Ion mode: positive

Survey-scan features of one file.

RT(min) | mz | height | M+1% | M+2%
30.02 | 640.1 | 1.9e5 | - | -
30.02 | 504.2 | 1.9e5 | - | -
30.02 | 599.2 | 1.8e5 | - | -
30.07 | 595.7 | 1.9e5 | - | -
30.16 | 376.2 | 3.3e5 | - | -
30.16 | 542.3 | 2.3e5 | - | -
30.16 | 626.9 | 2.1e5 | - | -
30.16 | 493.3 | 2.0e5 | - | -
30.21 | 580.9 | 3.4e5 | - | -
30.21 | 524.6 | 2.8e5 | - | -
30.35 | 650.7 | 1.9e5 | - | -
30.45 | 499.8 | 3.4e5 | - | -
30.45 | 488.3 | 2.8e5 | - | -
30.45 | 489.2 | 2.3e5 | - | -
30.50 | 651.6 | 3.1e5 | - | -
30.55 | 665.9 | 2.1e5 | - | -
30.60 | 652.5 | 2.1e5 | - | -
30.65 | 376.1 | 2.1e5 | - | -
30.74 | 613.6 | 2.7e5 | - | -
30.83 | 450.6 | 2.0e5 | - | -
30.88 | 741.7 | 2.8e5 | - | -
30.88 | 489.3 | 2.0e5 | - | -
30.93 | 759.5 | 2.4e5 | - | -
30.93 | 754.2 | 2.3e5 | - | -
30.98 | 375.7 | 3.4e5 | - | -
30.98 | 1127.4 | 2.4e5 | 52 | -
31.03 | 1119.8 | 3.6e5 | 43 | -
31.03 | 752.0 | 2.5e5 | - | -
31.08 | 753.3 | 3.3e5 | 54 | -
31.12 | 461.4 | 3.0e5 | - | -
31.12 | 575.0 | 2.9e5 | 60 | -
31.32 | 1102.8 | 1.9e5 | - | -
31.41 | 458.6 | 2.8e5 | - | -
31.46 | 451.0 | 1.9e5 | - | -
31.51 | 780.5 | 2.1e5 | 23 | -
31.61 | 963.3 | 2.1e5 | 49 | -
31.75 | 601.1 | 2.3e5 | - | -
31.80 | 438.2 | 1.9e5 | - | -
31.85 | 611.4 | 2.7e5 | - | -
32.04 | 577.5 | 3.3e5 | - | -
